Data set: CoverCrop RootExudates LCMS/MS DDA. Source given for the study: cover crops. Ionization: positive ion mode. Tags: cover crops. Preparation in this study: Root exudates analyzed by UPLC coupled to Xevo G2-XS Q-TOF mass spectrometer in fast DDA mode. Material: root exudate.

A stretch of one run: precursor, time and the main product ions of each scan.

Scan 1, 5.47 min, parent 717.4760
Product m/z = 717.487, 686.355, 620.195, 685.854, 305.156, 439.116, 439.241, 265.106, 441.092, 699.245
I = 100, 2, 1, 1, 1, 1, 1, 1, 1, 1

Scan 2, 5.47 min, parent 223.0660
Product m/z = 181.090, 165.018, 147.005, 111.045, 209.116, 97.971, 93.074, 109.025, 107.091, 115.061
I = 100, 74, 48, 44, 38, 33, 17, 15, 15, 12

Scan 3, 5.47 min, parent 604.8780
Product m/z = 133.095, 351.129, 486.245, 387.653, 521.217, 329.946, 199.106, 127.078, 133.085, 558.078
I = 100, 69, 65, 53, 47, 45, 37, 36, 36, 36

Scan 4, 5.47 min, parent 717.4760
Product m/z = 717.487, 355.234, 694.335, 570.370, 349.190, 710.006, 651.209, 572.773, 589.002, 707.971
I = 100, 2, 2, 2, 2, 1, 1, 1, 1, 1

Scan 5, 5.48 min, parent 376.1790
Product m/z = 149.022, 189.055, 318.096, 149.033, 191.071, 318.108, 276.153, 247.145, 207.066, 277.164
I = 100, 63, 61, 54, 20, 20, 19, 17, 16, 16

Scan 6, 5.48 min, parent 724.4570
Product m/z = 707.445, 133.086, 708.450, 177.111, 221.140, 89.060, 327.213, 327.196, 724.467, 265.165
I = 100, 36, 30, 14, 13, 12, 6, 5, 4, 4

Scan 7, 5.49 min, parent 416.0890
Product m/z = 112.118, 207.074, 265.109, 112.110, 358.093, 183.086, 109.103, 213.197, 398.315, 335.127
I = 100, 94, 85, 75, 52, 34, 33, 32, 31, 30

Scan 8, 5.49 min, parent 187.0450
Product m/z = 141.071, 115.051, 129.071, 103.058, 91.058, 129.028, 118.071, 130.075, 132.088, 142.068
I = 100, 76, 71, 66, 64, 52, 49, 47, 46, 45

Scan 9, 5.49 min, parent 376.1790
Product m/z = 149.024, 189.058, 318.104, 207.066, 376.177, 87.043, 112.109, 103.059, 249.057, 208.064
I = 100, 40, 36, 20, 14, 13, 10, 9, 9, 9

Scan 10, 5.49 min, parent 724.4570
Product m/z = 707.443, 133.086, 177.113, 707.471, 89.061, 708.456, 177.121, 221.135, 265.168, 689.434
I = 100, 55, 33, 20, 18, 18, 16, 10, 9, 8

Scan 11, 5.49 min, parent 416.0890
Product m/z = 207.068, 265.108, 112.113, 287.084, 334.122, 358.137, 245.205, 275.197, 257.186, 252.151
I = 100, 59, 58, 49, 44, 37, 33, 32, 31, 29

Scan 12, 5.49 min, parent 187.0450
Product m/z = 115.059, 115.051, 91.057, 142.073, 160.081, 105.072, 91.052, 129.071, 130.070, 161.041
I = 100, 80, 74, 61, 57, 46, 42, 42, 37, 31

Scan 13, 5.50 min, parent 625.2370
Product m/z = 488.174, 460.176, 489.175, 201.056, 121.066, 461.188, 323.091, 364.129, 364.118, 265.112
I = 100, 66, 27, 22, 16, 15, 12, 10, 8, 8

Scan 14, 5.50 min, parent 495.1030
Product m/z = 207.066, 263.032, 263.021, 149.023, 396.289, 112.110, 206.002, 204.977, 344.160, 436.775
I = 100, 100, 99, 94, 82, 70, 68, 65, 63, 60

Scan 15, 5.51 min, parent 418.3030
Product m/z = 213.094, 112.113, 142.122, 207.068, 159.125, 400.317, 189.063, 112.095, 259.212, 283.207
I = 100, 61, 52, 46, 31, 29, 29, 28, 26, 25

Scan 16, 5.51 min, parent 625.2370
Product m/z = 488.168, 460.179, 488.189, 364.115, 121.067, 201.059, 461.176, 489.175, 323.094, 608.255
I = 100, 92, 41, 40, 27, 20, 20, 19, 17, 16

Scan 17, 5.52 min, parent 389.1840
Product m/z = 215.095, 331.215, 157.048, 157.058, 216.094, 271.192, 307.158, 210.151, 290.177, 148.126
I = 100, 89, 71, 70, 65, 59, 57, 53, 52, 47

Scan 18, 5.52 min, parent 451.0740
Product m/z = 331.140, 114.090, 352.234, 323.225, 352.133, 295.202, 273.091, 322.750, 433.265, 221.062
I = 100, 88, 78, 77, 72, 67, 62, 61, 58, 55

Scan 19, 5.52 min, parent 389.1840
Product m/z = 215.090, 129.058, 157.054, 215.100, 331.215, 87.051, 271.191, 277.110, 220.182, 332.206
I = 100, 51, 48, 44, 41, 32, 27, 26, 25, 24

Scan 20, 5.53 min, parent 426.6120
Product m/z = 114.092, 268.210, 196.176, 326.283, 228.160, 215.126, 155.131, 112.118, 301.158, 213.193
I = 100, 30, 26, 24, 18, 16, 12, 11, 11, 10

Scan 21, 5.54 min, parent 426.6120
Product m/z = 114.092, 114.100, 326.284, 301.158, 228.159, 215.121, 215.138, 268.213, 155.131, 314.158
I = 100, 30, 19, 18, 16, 15, 13, 12, 11, 11

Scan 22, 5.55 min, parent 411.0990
Product m/z = 237.074, 215.092, 197.041, 157.049, 87.045, 215.107, 238.080, 114.086, 101.037, 179.037
I = 100, 28, 23, 20, 7, 6, 5, 5, 4, 4

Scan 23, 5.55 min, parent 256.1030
Product m/z = 121.066, 105.033, 77.040, 103.053, 91.053, 93.070, 122.069, 103.060, 91.060, 136.075
I = 100, 27, 20, 14, 10, 10, 5, 5, 4, 4

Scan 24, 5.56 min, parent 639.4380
Product m/z = 630.456, 517.381, 510.878, 567.420, 341.239, 566.911, 228.155, 630.952, 341.255, 566.929
I = 100, 57, 50, 49, 48, 41, 39, 38, 35, 34

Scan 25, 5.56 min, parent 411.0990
Product m/z = 237.074, 215.097, 197.041, 157.051, 215.087, 197.051, 238.075, 204.985, 87.046, 238.092
I = 100, 25, 16, 16, 13, 10, 9, 5, 5, 3

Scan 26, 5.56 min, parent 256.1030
Product m/z = 121.065, 105.033, 91.053, 103.055, 77.039, 93.068, 93.073, 122.068, 91.064, 136.075
I = 100, 25, 15, 13, 12, 11, 5, 4, 3, 3

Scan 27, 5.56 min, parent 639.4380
Product m/z = 630.450, 630.950, 567.424, 566.923, 573.916, 501.870, 358.281, 510.376, 574.405, 341.244
I = 100, 95, 66, 64, 59, 52, 51, 45, 39, 37

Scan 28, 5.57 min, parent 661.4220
Product m/z = 644.349, 571.249, 355.195, 571.206, 153.055, 155.069, 171.045, 293.164, 434.153, 567.411
I = 100, 93, 82, 82, 74, 74, 74, 72, 69, 69

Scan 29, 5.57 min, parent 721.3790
Product m/z = 721.388, 613.933, 178.137, 286.186, 686.993, 616.313
I = 100, 1, 1, 1, 1, 1

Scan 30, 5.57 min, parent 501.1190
Product m/z = 219.025, 355.082, 425.081, 207.062, 269.042, 207.072, 439.368, 265.109, 149.025, 244.107
I = 100, 93, 72, 70, 60, 31, 29, 28, 27, 26

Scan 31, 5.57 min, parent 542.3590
Product m/z = 341.248, 228.160, 114.091, 524.371, 210.157, 340.264, 207.071, 411.282, 499.846, 396.215
I = 100, 79, 51, 22, 17, 16, 14, 14, 13, 12

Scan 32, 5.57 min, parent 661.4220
Product m/z = 404.269, 553.060, 514.228, 491.184, 429.164, 652.748, 114.106, 265.103, 644.279, 439.273
I = 100, 80, 68, 61, 55, 55, 54, 54, 54, 46

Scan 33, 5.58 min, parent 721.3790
Product m/z = 721.388, 207.066, 699.276, 177.109, 353.213, 329.170, 265.104, 405.185, 179.125, 570.038
I = 100, 1, 1, 1, 1, 1, 1, 1, 1, 1

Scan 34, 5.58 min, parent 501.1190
Product m/z = 207.066, 219.024, 149.026, 355.080, 265.105, 269.041, 425.088, 355.091, 121.022, 439.375
I = 100, 68, 55, 38, 32, 28, 26, 23, 20, 20

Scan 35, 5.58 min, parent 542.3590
Product m/z = 341.243, 228.157, 207.065, 114.093, 229.164, 525.378, 524.373, 279.219, 340.258, 211.155
I = 100, 84, 50, 48, 25, 21, 21, 20, 19, 18

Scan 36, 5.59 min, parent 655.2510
Product m/z = 518.181, 490.186, 353.104, 231.065, 519.184, 491.190, 394.133, 321.077, 327.125, 121.064
I = 100, 85, 31, 22, 20, 19, 16, 14, 6, 5

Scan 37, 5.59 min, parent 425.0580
Product m/z = 277.069, 193.050, 237.072, 237.084, 114.092, 149.022, 278.071, 210.150, 233.040, 233.049
I = 100, 86, 38, 19, 17, 17, 17, 14, 13, 11

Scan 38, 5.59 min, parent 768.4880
Product m/z = 751.468, 752.472, 133.087, 113.098, 768.486, 751.428, 177.115, 215.104, 733.465, 309.199
I = 100, 34, 30, 10, 8, 7, 6, 6, 6, 6

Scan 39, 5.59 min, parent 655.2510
Product m/z = 518.181, 490.186, 353.103, 519.186, 231.065, 491.190, 321.076, 394.129, 327.124, 354.107
I = 100, 94, 39, 27, 19, 19, 16, 15, 10, 5

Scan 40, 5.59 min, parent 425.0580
Product m/z = 277.071, 193.051, 237.078, 233.043, 278.070, 114.092, 194.054, 149.029, 149.020, 407.226
I = 100, 97, 67, 24, 14, 13, 11, 11, 11, 5

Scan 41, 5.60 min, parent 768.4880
Product m/z = 751.466, 752.471, 89.059, 133.083, 133.092, 221.140, 751.508, 177.111, 309.204, 752.516
I = 100, 40, 20, 17, 13, 13, 10, 9, 9, 8

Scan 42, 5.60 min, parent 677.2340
Product m/z = 320.145, 642.155
I = 100, 83

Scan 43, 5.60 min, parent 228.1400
Product m/z = 213.152, 199.138, 171.104, 198.130, 172.116, 212.140, 212.149, 185.120, 200.153, 214.152
I = 100, 29, 21, 18, 16, 13, 11, 9, 7, 7

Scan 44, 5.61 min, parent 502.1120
Product m/z = 355.082, 207.066, 149.025, 297.043, 336.084, 336.106, 278.073, 356.090, 278.058, 84.046
I = 100, 79, 77, 26, 14, 10, 9, 9, 9, 9

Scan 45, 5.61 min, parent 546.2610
Product m/z = 265.110, 207.068, 324.759, 381.805, 228.165, 381.209, 341.254, 222.149, 529.219, 227.182
I = 100, 73, 45, 34, 31, 26, 25, 25, 24, 24

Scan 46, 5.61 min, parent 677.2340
Product m/z = 472.183
I = 100

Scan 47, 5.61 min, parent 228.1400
Product m/z = 212.145, 213.159, 199.137, 213.146, 198.130, 185.120, 170.101, 172.115, 214.158, 171.104
I = 100, 99, 88, 79, 59, 53, 47, 45, 42, 37

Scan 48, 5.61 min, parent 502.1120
Product m/z = 149.023, 207.067, 355.084, 297.040, 278.069, 356.087, 130.050, 330.274, 336.117, 189.050
I = 100, 89, 83, 37, 33, 21, 19, 17, 14, 11

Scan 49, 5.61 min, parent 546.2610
Product m/z = 265.110, 207.070, 149.027, 505.060, 229.054, 430.294, 355.088, 379.300, 528.271, 538.755
I = 100, 76, 48, 32, 32, 30, 29, 29, 29, 27

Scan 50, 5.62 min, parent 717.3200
Product m/z = 569.317
I = 100

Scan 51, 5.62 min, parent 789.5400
Product m/z = 789.545, 730.268, 537.357
I = 100, 1, 1

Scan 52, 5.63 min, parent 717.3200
Product m/z = 717.331, 569.327, 569.303
I = 100, 1, 1

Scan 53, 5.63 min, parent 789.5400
Product m/z = 789.545, 701.178, 265.109
I = 100, 1, 1

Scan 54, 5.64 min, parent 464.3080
Product m/z = 114.091, 326.282, 268.218, 439.370, 210.156, 196.170, 245.199, 324.757, 268.208, 389.820
I = 100, 35, 32, 26, 26, 25, 23, 22, 22, 21

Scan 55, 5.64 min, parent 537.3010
Product m/z = 479.153, 265.105, 480.157, 207.065, 305.096, 273.096, 313.127, 149.022, 480.172, 477.209
I = 100, 59, 34, 34, 33, 27, 26, 18, 17, 17

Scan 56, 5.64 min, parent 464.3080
Product m/z = 114.092, 210.152, 268.216, 213.198, 324.760, 228.169, 149.022, 196.170, 322.245, 326.277
I = 100, 40, 33, 21, 20, 19, 16, 16, 15, 15

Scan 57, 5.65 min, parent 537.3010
Product m/z = 479.152, 265.106, 207.063, 114.090, 305.104, 149.026, 313.122, 287.051, 266.107, 323.737
I = 100, 68, 45, 30, 29, 28, 26, 21, 20, 19

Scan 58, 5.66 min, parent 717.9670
Product m/z = 653.968, 246.066, 261.237, 581.323, 543.686, 368.139, 122.072, 461.179, 368.151, 133.091
I = 100, 58, 53, 51, 49, 48, 48, 46, 45, 43

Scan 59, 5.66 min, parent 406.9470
Product m/z = 114.092, 112.112, 220.121, 198.175, 367.170, 326.176, 304.234, 213.191, 291.096, 128.077
I = 100, 33, 31, 26, 26, 25, 24, 24, 23, 21

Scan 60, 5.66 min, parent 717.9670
Product m/z = 99.046, 446.197, 369.156, 654.281, 451.244, 650.728, 359.111, 404.101, 581.777, 613.690
I = 100, 73, 67, 60, 55, 53, 51, 51, 51, 51

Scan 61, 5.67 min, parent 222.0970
Product m/z = 207.106, 165.070, 206.093, 208.106, 206.103, 166.077, 167.074, 105.037, 179.091, 220.111
I = 100, 15, 15, 14, 12, 11, 5, 5, 5, 4

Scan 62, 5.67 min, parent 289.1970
Product m/z = 189.139, 107.060, 215.026, 244.219, 190.152, 107.066, 215.035, 147.083, 125.074, 207.151
I = 100, 34, 17, 12, 10, 9, 8, 8, 7, 7

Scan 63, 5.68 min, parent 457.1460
Product m/z = 207.065, 265.108, 149.031, 149.022, 189.056, 399.204, 112.111, 208.069, 266.111, 237.141
I = 100, 87, 34, 32, 21, 13, 12, 10, 9, 8

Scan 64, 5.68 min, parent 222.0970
Product m/z = 207.106, 206.097, 165.071, 220.111, 191.072, 180.083, 166.076, 147.011, 166.085, 81.036
I = 100, 21, 15, 10, 8, 7, 5, 5, 5, 4

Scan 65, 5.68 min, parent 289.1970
Product m/z = 189.139, 107.066, 215.027, 190.142, 115.006, 117.069, 149.021, 121.038, 248.170, 91.057
I = 100, 21, 14, 12, 11, 9, 8, 8, 8, 8

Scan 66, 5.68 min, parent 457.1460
Product m/z = 207.064, 265.106, 149.022, 149.035, 247.095, 275.075, 189.050, 133.033, 167.034, 381.116
I = 100, 96, 37, 16, 10, 9, 8, 8, 6, 6

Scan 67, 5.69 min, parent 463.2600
Product m/z = 237.077, 193.052, 149.024, 265.106, 207.065, 216.859, 266.125, 334.226, 150.037, 342.149
I = 100, 65, 51, 45, 10, 8, 5, 5, 4, 4

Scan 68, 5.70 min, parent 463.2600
Product m/z = 237.077, 193.050, 149.023, 265.109, 114.094, 207.072, 207.060, 266.107, 309.258, 446.335
I = 100, 62, 41, 24, 6, 5, 4, 4, 2, 2

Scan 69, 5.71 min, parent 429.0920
Product m/z = 193.050, 149.024, 237.077, 207.066, 355.082, 206.043, 194.050, 189.052, 281.101, 263.097
I = 100, 42, 35, 5, 5, 4, 3, 2, 2, 2

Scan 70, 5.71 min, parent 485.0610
Product m/z = 149.028, 207.074, 237.083, 248.103, 373.249, 287.154, 320.126, 326.264, 320.285, 388.181
I = 100, 66, 65, 56, 55, 53, 49, 49, 48, 48

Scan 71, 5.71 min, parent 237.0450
Product m/z = 149.024, 121.029, 193.048, 150.031, 222.126, 193.060, 99.031, 110.063, 223.138, 111.046
I = 100, 13, 6, 5, 3, 3, 3, 3, 2, 2

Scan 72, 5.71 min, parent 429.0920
Product m/z = 193.051, 149.024, 237.077, 207.068, 355.079, 194.055, 355.101, 150.030, 297.039, 329.161
I = 100, 56, 47, 9, 5, 5, 4, 3, 3, 2

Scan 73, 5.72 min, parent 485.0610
Product m/z = 404.159, 207.068, 358.772, 112.110, 237.035, 294.154, 420.323, 121.066, 408.753, 410.724
I = 100, 65, 50, 48, 45, 44, 44, 44, 42, 41

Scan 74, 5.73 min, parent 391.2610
Product m/z = 198.151, 322.253, 114.094, 231.080, 149.028, 228.158, 112.113, 373.194, 391.266, 309.222
I = 100, 87, 86, 80, 76, 74, 73, 65, 61, 56

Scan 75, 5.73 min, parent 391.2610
Product m/z = 114.091, 210.151, 209.166, 220.188, 391.259, 268.216, 373.289, 363.197, 183.020, 166.128
I = 100, 47, 43, 35, 32, 30, 26, 26, 24, 23

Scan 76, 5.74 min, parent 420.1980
Product m/z = 277.073, 207.066, 149.021, 189.055, 149.028, 247.098, 229.049, 265.106, 335.112, 336.179
I = 100, 85, 68, 58, 57, 39, 16, 13, 12, 9

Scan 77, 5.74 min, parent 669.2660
Product m/z = 490.189, 353.102, 491.193, 121.065, 354.102, 321.076, 327.119, 669.269, 519.189, 518.180
I = 100, 33, 21, 9, 7, 6, 5, 5, 3, 2

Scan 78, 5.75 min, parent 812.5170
Product m/z = 795.499, 796.499, 133.089, 133.081, 177.120, 231.165, 177.111, 221.139, 89.056, 796.525
I = 100, 60, 42, 32, 29, 28, 26, 18, 14, 14

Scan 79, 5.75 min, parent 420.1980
Product m/z = 149.024, 207.066, 277.077, 189.057, 277.066, 247.099, 265.108, 335.117, 157.049, 229.050
I = 100, 67, 52, 51, 43, 27, 19, 12, 11, 7

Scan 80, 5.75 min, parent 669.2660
Product m/z = 490.188, 353.100, 491.191, 321.081, 669.274, 327.120, 354.110, 121.067, 518.181, 179.120
I = 100, 30, 14, 10, 10, 8, 6, 6, 4, 4

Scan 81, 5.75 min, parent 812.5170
Product m/z = 795.495, 812.527, 796.492, 795.523, 133.082, 221.139, 177.110, 784.310, 177.104, 175.103
I = 100, 38, 37, 33, 24, 17, 16, 15, 13, 12

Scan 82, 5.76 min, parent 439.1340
Product m/z = 149.024, 207.065, 189.055, 247.096, 157.051, 208.070, 265.105, 277.070, 150.028, 112.111
I = 100, 65, 23, 13, 11, 8, 6, 5, 4, 3

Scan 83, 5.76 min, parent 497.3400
Product m/z = 181.051, 114.093, 210.150, 352.786, 296.244, 114.087, 265.108, 341.247, 121.063, 303.242
I = 100, 35, 14, 13, 12, 12, 11, 10, 10, 10

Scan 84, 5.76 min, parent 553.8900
Product m/z = 114.092, 397.298, 425.327, 368.293, 341.247, 424.831, 544.918, 381.299, 481.375, 549.411
I = 100, 66, 63, 63, 57, 50, 49, 48, 47, 42

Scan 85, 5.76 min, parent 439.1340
Product m/z = 149.024, 207.066, 189.056, 157.051, 247.097, 277.073, 208.071, 150.028, 129.053, 114.093
I = 100, 82, 21, 16, 12, 10, 6, 6, 5, 4

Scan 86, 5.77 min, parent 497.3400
Product m/z = 181.051, 114.091, 352.786, 296.247, 207.063, 227.175, 210.149, 100.115, 149.028, 167.078
I = 100, 29, 28, 25, 24, 16, 15, 13, 12, 11

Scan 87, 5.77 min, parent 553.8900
Product m/z = 114.091, 228.161, 268.213, 227.178, 341.244, 333.275, 210.147, 323.231, 340.261, 340.751
I = 100, 67, 40, 38, 34, 33, 31, 31, 31, 30

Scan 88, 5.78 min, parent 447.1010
Product m/z = 251.092, 233.042, 247.057, 149.023, 237.074, 193.049, 201.076, 215.091, 223.059, 207.066
I = 100, 54, 49, 38, 28, 21, 17, 12, 11, 10

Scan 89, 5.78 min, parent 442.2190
Product m/z = 112.111, 215.097, 269.064, 112.119, 207.065, 149.023, 114.089, 362.143, 367.885, 201.075
I = 100, 57, 32, 31, 26, 25, 23, 21, 18, 18

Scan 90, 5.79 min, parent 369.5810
Product m/z = 114.092, 100.116, 210.147, 149.024, 326.293, 213.190, 182.159, 288.104, 100.110, 227.175
I = 100, 19, 19, 17, 15, 15, 14, 12, 12, 11

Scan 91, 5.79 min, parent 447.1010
Product m/z = 251.092, 247.058, 233.043, 149.025, 237.073, 193.049, 215.092, 207.064, 252.090, 201.083
I = 100, 55, 54, 43, 30, 28, 20, 10, 8, 8

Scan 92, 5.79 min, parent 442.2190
Product m/z = 112.113, 149.023, 215.094, 362.136, 215.083, 87.045, 149.035, 150.037, 104.113, 361.129
I = 100, 15, 15, 14, 9, 8, 8, 7, 6, 5

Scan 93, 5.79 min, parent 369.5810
Product m/z = 114.092, 149.027, 228.169, 112.112, 196.166, 295.183, 83.086, 149.020, 227.176, 210.149
I = 100, 15, 14, 13, 13, 12, 12, 12, 12, 12

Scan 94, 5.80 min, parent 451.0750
Product m/z = 273.095, 393.155, 207.071, 114.097, 207.105, 255.096, 335.114, 394.147, 347.171, 349.135
I = 100, 32, 23, 20, 18, 17, 16, 15, 15, 15

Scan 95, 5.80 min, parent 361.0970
Product m/z = 245.044, 344.122, 298.123, 244.116, 279.123, 204.087, 213.199, 97.028, 257.102, 220.139
I = 100, 18, 18, 15, 14, 12, 9, 8, 7, 7

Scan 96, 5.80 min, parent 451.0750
Product m/z = 273.098, 296.238, 393.178, 393.151, 258.084, 353.098, 215.052, 326.171, 207.065, 393.131
I = 100, 32, 28, 25, 24, 23, 22, 21, 21, 18

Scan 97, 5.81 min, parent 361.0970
Product m/z = 245.044, 244.113, 344.129, 97.026, 279.120, 201.074, 114.089, 298.125, 262.175, 217.181
I = 100, 18, 17, 9, 9, 9, 6, 5, 5, 4

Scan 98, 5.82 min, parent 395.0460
Product m/z = 149.024, 207.066, 247.059, 150.026, 161.060, 349.302, 113.027, 369.136, 189.054, 377.192
I = 100, 27, 19, 4, 4, 4, 3, 3, 3, 3

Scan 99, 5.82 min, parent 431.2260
Product m/z = 207.065, 431.221, 393.214, 149.023, 208.071, 229.060, 349.131, 349.114, 114.089, 305.165
I = 100, 96, 93, 85, 65, 63, 59, 56, 52, 46

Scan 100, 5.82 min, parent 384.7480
Product m/z = 114.093, 379.293, 100.111, 177.152, 210.169, 207.066, 210.155, 213.193, 304.184, 164.142
I = 100, 11, 11, 10, 9, 9, 7, 7, 7, 7

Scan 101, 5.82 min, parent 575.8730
Product m/z = 207.062, 265.112, 346.168, 482.174, 358.171, 567.433, 410.149, 504.869, 317.109, 531.282
I = 100, 54, 53, 49, 47, 46, 46, 43, 42, 41

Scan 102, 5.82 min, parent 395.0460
Product m/z = 149.024, 207.066, 247.059, 150.030, 189.017, 355.189, 189.062, 208.063, 189.049, 229.049
I = 100, 39, 16, 7, 5, 5, 5, 3, 3, 3

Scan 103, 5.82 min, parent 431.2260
Product m/z = 149.025, 265.100, 393.205, 208.070, 164.118, 431.221, 349.186, 207.069, 285.142, 231.227
I = 100, 65, 60, 53, 48, 46, 44, 44, 36, 34

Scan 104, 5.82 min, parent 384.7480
Product m/z = 114.091, 182.154, 155.127, 196.171, 266.210, 197.035, 210.155, 226.096, 323.231, 190.152
I = 100, 35, 30, 21, 20, 16, 16, 15, 13, 13

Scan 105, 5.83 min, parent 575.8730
Product m/z = 207.067, 265.107, 435.685, 229.050, 528.397, 473.742, 421.121, 157.048, 85.067, 179.034
I = 100, 90, 81, 59, 53, 51, 46, 39, 39, 33

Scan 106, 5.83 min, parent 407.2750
Product m/z = 114.093, 259.154, 155.128, 229.068, 148.123, 209.169, 201.075, 196.141, 331.756, 268.210
I = 100, 28, 25, 24, 23, 23, 20, 17, 14, 13

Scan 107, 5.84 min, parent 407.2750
Product m/z = 114.092, 229.071, 100.116, 259.155, 148.122, 268.211, 148.129, 196.174, 201.076, 196.164
I = 100, 33, 28, 26, 16, 15, 14, 14, 13, 12

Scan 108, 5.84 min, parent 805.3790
Product m/z = 805.383, 457.122, 467.278, 280.150, 232.168, 578.173, 796.363, 616.251, 770.235, 221.142
I = 100, 3, 2, 2, 2, 2, 2, 2, 2, 2

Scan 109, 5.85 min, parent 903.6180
Product m/z = 903.614, 402.200, 322.188, 606.447, 880.679
I = 100, 1, 1, 1, 1

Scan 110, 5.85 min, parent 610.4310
Product m/z = 537.921, 265.107, 601.938, 538.405, 601.458, 529.903, 341.251, 114.089, 538.910, 545.399
I = 100, 99, 95, 82, 77, 67, 65, 63, 59, 59

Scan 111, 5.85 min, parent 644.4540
Product m/z = 464.259, 636.961, 470.097, 409.118, 207.063, 562.193, 627.246, 193.055, 412.236, 557.701
I = 100, 100, 98, 93, 86, 79, 79, 74, 74, 74

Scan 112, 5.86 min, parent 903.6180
Product m/z = 903.615, 903.479
I = 100, 1

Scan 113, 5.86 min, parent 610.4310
Product m/z = 228.165, 601.951, 341.244, 537.934, 114.092, 602.444, 207.067, 453.350, 341.257, 481.366
I = 100, 95, 94, 86, 59, 59, 58, 57, 56, 55

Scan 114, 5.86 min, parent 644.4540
Product m/z = 468.706, 627.197, 388.130, 570.759, 371.149, 207.069, 305.123, 245.142, 403.243, 397.328
I = 100, 77, 75, 54, 50, 49, 46, 45, 42, 41

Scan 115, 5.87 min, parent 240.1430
Product m/z = 210.129, 224.146, 225.150, 196.114, 197.121, 211.137, 184.122, 226.158, 159.022, 184.113
I = 100, 91, 62, 14, 14, 13, 11, 7, 6, 6

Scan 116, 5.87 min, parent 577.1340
Product m/z = 229.052, 363.077, 557.690, 265.103, 207.067, 275.227, 265.115, 430.205, 403.108, 430.188
I = 100, 81, 44, 41, 41, 33, 30, 28, 27, 23

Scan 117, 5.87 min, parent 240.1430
Product m/z = 210.129, 224.146, 225.154, 224.136, 225.145, 198.125, 144.081, 211.128, 226.156, 211.142
I = 100, 47, 45, 18, 18, 16, 12, 12, 11, 11

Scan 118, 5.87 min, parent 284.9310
Product m/z = 98.985, 125.002, 149.026, 140.145, 238.117, 268.211, 177.028, 228.097, 197.095, 197.084
I = 100, 11, 10, 9, 8, 8, 6, 5, 5, 5
